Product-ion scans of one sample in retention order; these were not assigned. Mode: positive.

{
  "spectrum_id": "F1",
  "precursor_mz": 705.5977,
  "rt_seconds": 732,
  "peak_list": {"95.085": 7,"107.085": 5,"109.101": 8,"119.085": 5,"121.101": 6,"123.117": 5,"133.101": 5,"135.117": 8,"147.116": 6,"149.132": 10,"159.117": 5,"161.132": 9,"163.148": 7,"175.147": 8,"189.163": 6,"191.179": 16,"203.179": 11,"205.193": 5,"207.175": 5,"215.179": 6,"217.195": 6,"227.179": 5,"229.195": 10,"241.193": 11,"245.188": 5,"247.204": 5,"259.204": 6,"365.319": 7,"383.327": 8,"423.360": 9,"441.372": 100,"442.374": 27,"459.381": 18,"460.386": 5,"476.407": 17,"477.412": 4}
}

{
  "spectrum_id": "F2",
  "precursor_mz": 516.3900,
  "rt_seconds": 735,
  "peak_list": {"93.070": 3,"95.086": 4,"97.100": 3,"109.100": 4,"119.085": 5,"137.095": 7,"168.061": 3,"169.069": 3,"177.162": 5,"189.163": 6,"205.192": 3,"207.178": 2,"225.221": 9,"243.122": 3,"267.268": 3,"277.253": 4,"333.312": 4,"337.312": 3,"343.302": 4,"361.308": 54,"362.313": 8,"379.321": 100,"379.379": 4,"380.321": 11,"421.339": 15,"422.337": 2,"438.351": 3,"439.343": 81,"440.344": 9,"441.366": 6,"458.380": 3,"481.362": 10,"482.363": 2,"498.368": 4,"499.376": 10,"516.383": 13}
}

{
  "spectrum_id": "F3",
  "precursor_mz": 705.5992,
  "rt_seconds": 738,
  "peak_list": {"95.085": 3,"109.101": 4,"121.101": 3,"123.117": 4,"135.117": 3,"137.133": 3,"147.117": 2,"149.133": 3,"161.133": 3,"175.148": 3,"177.164": 3,"191.179": 4,"203.179": 3,"215.178": 3,"227.179": 3,"229.195": 9,"241.194": 5,"245.189": 2,"247.205": 15,"248.209": 2,"259.205": 8,"273.220": 2,"365.319": 3,"383.329": 2,"407.367": 3,"423.360": 3,"425.378": 38,"426.380": 11,"441.373": 100,"442.376": 24,"443.379": 3,"457.367": 4,"458.377": 2,"459.381": 4,"476.408": 4}
}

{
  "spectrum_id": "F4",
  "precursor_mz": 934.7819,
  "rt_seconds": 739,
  "peak_list": {"109.100": 3,"191.178": 2,"205.196": 3,"229.193": 3,"241.195": 2,"247.205": 12,"259.204": 4,"407.364": 3,"425.378": 41,"426.381": 9,"441.372": 100,"442.375": 25,"443.381": 3,"457.369": 3,"458.376": 3,"476.404": 6}
}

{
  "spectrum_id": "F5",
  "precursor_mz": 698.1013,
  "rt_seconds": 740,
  "peak_list": {"95.086": 6,"109.102": 9,"121.100": 5,"123.117": 6,"137.132": 3,"149.131": 4,"175.148": 4,"177.164": 19,"189.163": 4,"191.179": 6,"195.173": 5,"201.163": 3,"203.181": 5,"215.179": 5,"217.194": 5,"227.180": 4,"229.195": 12,"231.209": 10,"241.195": 6,"245.191": 3,"247.204": 25,"248.208": 4,"259.204": 13,"407.366": 13,"408.371": 4,"423.361": 4,"425.377": 88,"426.380": 31,"427.384": 5,"441.372": 100,"442.375": 38,"443.387": 32,"444.391": 10,"459.383": 3,"460.412": 8,"461.418": 3}
}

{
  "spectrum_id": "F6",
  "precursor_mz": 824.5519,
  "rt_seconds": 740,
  "peak_list": {"93.072": 5,"95.088": 6,"107.086": 7,"119.087": 9,"121.098": 10,"133.101": 10,"135.116": 12,"147.114": 5,"149.135": 11,"159.114": 14,"161.132": 5,"173.135": 10,"187.148": 7,"217.160": 10,"229.152": 6,"241.191": 6,"257.188": 7,"259.205": 27,"261.221": 16,"275.200": 16,"291.198": 13,"333.238": 44,"335.259": 100,"336.261": 10,"337.271": 9,"349.234": 24,"441.375": 17,"489.358": 18,"490.358": 6,"529.388": 17,"569.417": 17,"593.456": 9,"609.452": 13,"611.466": 68,"612.474": 17,"824.545": 7}
}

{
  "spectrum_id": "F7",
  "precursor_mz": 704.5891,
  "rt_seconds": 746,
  "peak_list": {"95.085": 6,"109.101": 6,"121.100": 4,"123.116": 5,"133.103": 4,"135.116": 5,"137.131": 4,"161.133": 6,"175.148": 5,"177.163": 8,"189.165": 4,"191.181": 4,"195.172": 5,"203.178": 4,"207.174": 6,"215.177": 5,"217.194": 6,"227.179": 3,"229.193": 11,"241.195": 5,"247.205": 18,"255.155": 3,"259.206": 10,"313.270": 12,"407.364": 5,"423.361": 20,"424.363": 6,"425.377": 54,"426.379": 9,"439.355": 9,"441.371": 100,"442.375": 15,"457.366": 30,"458.366": 8,"459.378": 4,"474.394": 3}
}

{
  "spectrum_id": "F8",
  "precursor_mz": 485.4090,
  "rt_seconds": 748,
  "peak_list": {"95.082": 4,"109.102": 11,"121.100": 4,"125.060": 4,"135.130": 4,"137.130": 5,"175.149": 5,"177.164": 22,"189.160": 5,"191.175": 11,"201.162": 5,"203.180": 6,"205.151": 3,"217.186": 6,"219.213": 5,"233.198": 5,"313.249": 5,"407.346": 6,"407.358": 7,"409.344": 37,"410.341": 7,"411.321": 6,"425.331": 8,"425.378": 5,"427.355": 100,"427.405": 6,"428.358": 15,"439.352": 4,"440.310": 4,"444.386": 12,"451.318": 32,"467.309": 3,"467.356": 6,"468.319": 5,"468.349": 5,"469.329": 46}
}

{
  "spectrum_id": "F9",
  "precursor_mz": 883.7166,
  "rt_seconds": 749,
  "peak_list": {"109.102": 5,"121.104": 6,"133.101": 8,"149.134": 5,"163.149": 8,"175.146": 6,"177.127": 5,"177.164": 25,"187.145": 6,"189.160": 13,"191.177": 6,"193.158": 5,"195.175": 7,"215.179": 7,"217.191": 7,"233.190": 21,"249.184": 5,"329.247": 5,"405.353": 5,"409.343": 71,"410.343": 12,"421.346": 35,"422.349": 5,"423.359": 66,"424.360": 14,"425.343": 7,"427.356": 100,"428.358": 24,"439.354": 81,"440.362": 15,"441.372": 41,"444.388": 8,"457.368": 60,"457.418": 8,"457.428": 6,"458.363": 11}
}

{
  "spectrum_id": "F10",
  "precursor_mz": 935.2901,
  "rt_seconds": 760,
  "peak_list": {"229.195": 4,"241.195": 2,"247.205": 9,"259.205": 5,"407.365": 2,"425.379": 49,"426.381": 14,"427.383": 2,"441.375": 100,"442.377": 33,"443.379": 4}
}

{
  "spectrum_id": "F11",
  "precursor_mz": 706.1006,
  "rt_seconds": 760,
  "peak_list": {"95.085": 3,"109.101": 4,"121.101": 3,"123.117": 4,"135.117": 2,"137.132": 3,"215.179": 3,"227.179": 4,"229.195": 10,"241.194": 6,"245.190": 3,"247.205": 17,"248.208": 3,"255.210": 2,"259.205": 10,"260.208": 2,"273.221": 3,"407.366": 4,"423.361": 2,"425.378": 54,"426.381": 19,"427.382": 3,"441.373": 100,"442.376": 32,"443.378": 5}
}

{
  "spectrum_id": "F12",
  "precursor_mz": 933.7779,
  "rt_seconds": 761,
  "peak_list": {"109.100": 2,"123.116": 2,"137.132": 2,"215.179": 2,"227.179": 2,"229.195": 6,"241.194": 3,"245.189": 2,"247.204": 12,"259.205": 6,"369.314": 2,"407.366": 2,"423.362": 2,"425.378": 49,"426.381": 6,"439.357": 3,"441.373": 100,"442.376": 13,"457.366": 7,"458.373": 3}
}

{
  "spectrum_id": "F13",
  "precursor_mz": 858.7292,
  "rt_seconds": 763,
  "peak_list": {"121.101": 4,"123.116": 5,"149.134": 12,"175.150": 5,"177.166": 4,"179.143": 5,"191.142": 5,"191.180": 8,"203.184": 14,"205.195": 9,"217.196": 5,"229.191": 6,"241.193": 5,"243.208": 4,"245.192": 7,"247.204": 27,"255.206": 6,"259.202": 11,"325.289": 4,"365.316": 6,"369.313": 10,"383.331": 39,"384.332": 9,"385.307": 5,"395.360": 7,"401.343": 10,"405.352": 6,"423.362": 20,"424.367": 9,"425.374": 6,"441.370": 100,"442.380": 17,"457.368": 6,"459.385": 5,"823.706": 11,"824.699": 6}
}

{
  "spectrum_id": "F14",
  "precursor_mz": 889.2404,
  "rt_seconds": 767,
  "peak_list": {"109.101": 9,"119.086": 6,"121.100": 7,"123.116": 7,"135.117": 10,"137.133": 6,"147.114": 7,"149.131": 10,"159.115": 6,"161.132": 17,"163.147": 9,"173.132": 6,"175.149": 6,"187.149": 5,"189.161": 5,"191.179": 22,"201.162": 6,"203.179": 17,"205.193": 10,"215.179": 9,"217.193": 9,"227.180": 6,"229.195": 15,"241.194": 11,"245.188": 5,"247.204": 13,"259.205": 14,"365.317": 19,"366.324": 7,"383.329": 100,"384.332": 34,"423.360": 11,"425.376": 6,"441.371": 98,"442.374": 29,"443.377": 6}
}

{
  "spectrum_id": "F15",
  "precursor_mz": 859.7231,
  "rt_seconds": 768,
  "peak_list": {"95.085": 5,"109.102": 7,"121.100": 5,"123.116": 4,"135.117": 4,"147.117": 3,"149.130": 9,"161.134": 7,"163.147": 6,"175.148": 4,"189.160": 3,"191.179": 14,"203.177": 13,"205.193": 7,"215.177": 5,"217.195": 7,"227.179": 5,"229.195": 10,"241.197": 8,"245.188": 3,"247.205": 14,"259.206": 11,"365.318": 17,"366.324": 3,"371.331": 3,"383.328": 100,"384.332": 27,"401.345": 6,"407.358": 5,"418.366": 5,"423.366": 7,"425.372": 8,"441.370": 59,"442.379": 14,"459.384": 7,"824.692": 3}
}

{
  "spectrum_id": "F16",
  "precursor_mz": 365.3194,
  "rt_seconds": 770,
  "peak_list": {"81.067": 4,"94.075": 5,"95.084": 10,"97.107": 4,"107.084": 5,"109.100": 13,"121.101": 13,"133.093": 8,"135.114": 6,"149.128": 18,"159.115": 14,"161.129": 4,"173.132": 8,"175.147": 31,"177.129": 4,"177.163": 8,"189.160": 17,"197.133": 4,"200.147": 6,"201.166": 14,"203.183": 10,"215.180": 9,"227.179": 16,"229.194": 13,"231.229": 4,"233.222": 4,"241.194": 15,"241.224": 13,"255.216": 6,"309.252": 9,"323.290": 4,"331.194": 4,"331.244": 8,"333.038": 5,"361.119": 5,"365.320": 100}
}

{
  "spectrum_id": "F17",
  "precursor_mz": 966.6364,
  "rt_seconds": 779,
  "peak_list": {"71.085": 4,"85.030": 5,"93.069": 6,"95.089": 4,"109.104": 6,"127.039": 7,"145.048": 6,"149.136": 3,"163.061": 4,"163.151": 4,"227.127": 5,"229.142": 6,"243.209": 12,"244.210": 5,"245.139": 3,"261.223": 48,"269.176": 9,"277.213": 4,"313.273": 100,"314.279": 14,"335.256": 46,"336.251": 5,"339.178": 3,"351.255": 11,"373.184": 9,"380.325": 3,"383.276": 4,"467.377": 22,"507.404": 42,"508.407": 7,"573.486": 12,"574.484": 4,"591.497": 53,"592.503": 10,"611.409": 4,"651.440": 3}
}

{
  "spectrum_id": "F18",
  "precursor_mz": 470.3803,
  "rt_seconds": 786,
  "peak_list": {"95.086": 4,"97.102": 3,"109.100": 4,"111.118": 3,"113.024": 3,"113.096": 2,"123.117": 6,"125.132": 5,"131.034": 7,"133.102": 4,"137.129": 2,"148.059": 3,"151.147": 3,"165.160": 4,"179.178": 3,"191.181": 3,"205.193": 3,"217.195": 2,"229.127": 2,"305.321": 3,"323.329": 100,"324.333": 14,"435.326": 7,"437.342": 6,"453.335": 24,"454.350": 2,"455.353": 4}
}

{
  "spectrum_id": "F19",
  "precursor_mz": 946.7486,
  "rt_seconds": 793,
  "peak_list": {"275.235": 3,"439.354": 12,"455.356": 3,"457.367": 100,"458.368": 20,"473.355": 3,"490.386": 5}
}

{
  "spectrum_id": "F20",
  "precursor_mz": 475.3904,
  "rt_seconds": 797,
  "peak_list": {"95.085": 11,"109.100": 8,"135.117": 7,"137.131": 7,"147.117": 7,"149.129": 9,"161.133": 8,"175.146": 8,"177.163": 8,"187.147": 7,"189.163": 12,"191.179": 12,"201.163": 9,"203.178": 14,"205.196": 13,"207.171": 6,"217.195": 8,"219.176": 7,"227.166": 7,"245.187": 27,"246.194": 13,"257.190": 23,"258.192": 9,"337.308": 11,"399.321": 14,"421.354": 7,"423.359": 40,"424.362": 36,"425.355": 6,"439.356": 97,"440.359": 90,"441.371": 31,"457.364": 100,"458.368": 69,"459.376": 24,"475.389": 65}
}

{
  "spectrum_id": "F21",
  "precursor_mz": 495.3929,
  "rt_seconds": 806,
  "peak_list": {"81.069": 27,"88.078": 37,"99.079": 18,"99.119": 14,"109.096": 29,"151.151": 17,"153.053": 34,"167.071": 31,"168.065": 22,"171.063": 25,"177.152": 14,"189.152": 14,"191.071": 15,"195.098": 16,"201.074": 14,"224.956": 14,"245.224": 24,"287.197": 18,"343.265": 18,"390.190": 19,"401.336": 22,"415.360": 18,"419.327": 18,"421.340": 33,"422.353": 17,"435.337": 15,"437.310": 19,"437.357": 27,"439.353": 44,"443.350": 26,"454.348": 22,"461.361": 100,"469.354": 16,"477.337": 49,"478.405": 16,"479.361": 19}
}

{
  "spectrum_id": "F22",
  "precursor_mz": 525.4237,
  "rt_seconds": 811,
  "peak_list": {"77.102": 7,"88.073": 29,"88.091": 11,"109.068": 6,"115.073": 8,"119.083": 10,"121.104": 8,"133.102": 40,"147.117": 9,"159.124": 17,"175.146": 100,"176.153": 17,"177.166": 7,"181.130": 7,"187.150": 7,"191.176": 14,"193.160": 41,"193.185": 9,"194.165": 32,"199.058": 7,"207.194": 7,"209.153": 6,"237.126": 7,"246.158": 7,"269.139": 6,"307.168": 9,"309.280": 6,"355.095": 6,"431.221": 6,"453.347": 6,"453.385": 6,"459.396": 7,"465.280": 6,"473.367": 6,"479.370": 10,"525.424": 8}
}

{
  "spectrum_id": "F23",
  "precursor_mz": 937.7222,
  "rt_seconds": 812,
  "peak_list": {"437.336": 2,"459.377": 3,"459.382": 3,"479.348": 83,"480.350": 33,"481.363": 100,"481.445": 2,"482.365": 21,"483.370": 2,"937.718": 9}
}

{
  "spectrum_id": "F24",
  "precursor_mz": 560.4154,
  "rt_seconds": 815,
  "peak_list": {"95.085": 7,"97.099": 6,"109.100": 3,"111.114": 4,"119.085": 4,"121.099": 6,"135.116": 10,"139.074": 4,"149.097": 4,"149.131": 4,"151.144": 5,"153.088": 3,"163.112": 5,"167.105": 4,"177.163": 3,"181.122": 4,"189.166": 4,"191.142": 3,"249.223": 3,"263.270": 3,"277.284": 8,"301.285": 5,"303.302": 59,"304.306": 8,"317.316": 7,"327.299": 12,"345.313": 38,"346.322": 11,"363.323": 100,"364.327": 12,"423.343": 58,"424.347": 11,"441.364": 8,"483.366": 23,"484.367": 4,"560.413": 4}
}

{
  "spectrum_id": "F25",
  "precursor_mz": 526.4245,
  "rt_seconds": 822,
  "peak_list": {"88.076": 100,"89.080": 4,"95.085": 3,"109.101": 2,"133.095": 3,"135.120": 4,"177.164": 4,"187.146": 3,"189.165": 11,"191.178": 17,"205.195": 3,"217.195": 6,"297.261": 2,"385.310": 2,"407.323": 2,"407.369": 14,"408.372": 5,"439.351": 2,"466.360": 2,"467.388": 32,"468.390": 5,"509.372": 2,"526.424": 26}
}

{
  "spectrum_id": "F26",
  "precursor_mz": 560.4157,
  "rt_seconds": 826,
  "peak_list": {"81.070": 2,"95.086": 4,"97.101": 5,"107.086": 2,"109.101": 5,"111.117": 5,"121.101": 7,"123.117": 4,"125.133": 2,"135.116": 6,"137.133": 3,"139.076": 3,"149.096": 3,"149.132": 4,"153.090": 7,"167.107": 5,"177.128": 2,"181.122": 4,"195.137": 2,"221.227": 2,"277.289": 5,"301.288": 6,"303.304": 53,"304.308": 7,"317.319": 6,"321.313": 3,"327.303": 14,"345.315": 37,"346.317": 7,"363.326": 100,"364.327": 16,"423.347": 52,"424.349": 9,"483.367": 19,"484.374": 4,"560.409": 2}
}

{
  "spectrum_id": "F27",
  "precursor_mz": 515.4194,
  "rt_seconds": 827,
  "peak_list": {"95.084": 6,"121.100": 11,"125.135": 6,"139.112": 8,"143.069": 17,"167.107": 10,"168.109": 8,"171.065": 6,"175.146": 37,"219.180": 6,"229.147": 5,"231.177": 7,"233.152": 6,"241.143": 100,"241.188": 7,"242.146": 54,"313.270": 49,"314.275": 12,"393.345": 5,"419.333": 7,"420.342": 6,"421.347": 47,"437.344": 22,"438.341": 15,"439.355": 20,"455.357": 15,"479.375": 50,"480.372": 45,"480.420": 9,"481.366": 52,"481.449": 7,"482.372": 13,"497.367": 16,"498.378": 13,"499.397": 14,"515.416": 52}
}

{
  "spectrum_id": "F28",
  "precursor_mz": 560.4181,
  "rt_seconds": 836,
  "peak_list": {"95.086": 2,"97.101": 3,"109.102": 2,"111.117": 3,"121.101": 4,"135.117": 4,"139.076": 2,"149.133": 2,"153.092": 4,"167.106": 5,"181.122": 4,"195.138": 2,"277.288": 3,"301.289": 4,"303.305": 40,"304.307": 7,"317.319": 6,"321.312": 3,"327.304": 11,"345.315": 28,"346.319": 5,"363.327": 100,"364.328": 14,"423.348": 63,"424.350": 9,"483.368": 12,"484.369": 2,"560.417": 3}
}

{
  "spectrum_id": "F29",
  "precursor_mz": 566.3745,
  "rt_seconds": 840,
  "peak_list": {"83.011": 1,"149.129": 1,"401.335": 1,"445.327": 2,"461.356": 3,"462.357": 1,"505.349": 14,"506.355": 3,"566.373": 100}
}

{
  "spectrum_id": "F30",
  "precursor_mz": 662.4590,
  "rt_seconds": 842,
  "peak_list": {"293.153": 10,"311.164": 100,"312.168": 10,"329.170": 6,"353.176": 3,"371.188": 4,"423.364": 4}
}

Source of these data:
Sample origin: Euphorbia fiherenensis
Acquired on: Maxis II q-TOF
Preparation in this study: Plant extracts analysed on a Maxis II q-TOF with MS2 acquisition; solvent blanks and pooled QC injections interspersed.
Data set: Various plant parts
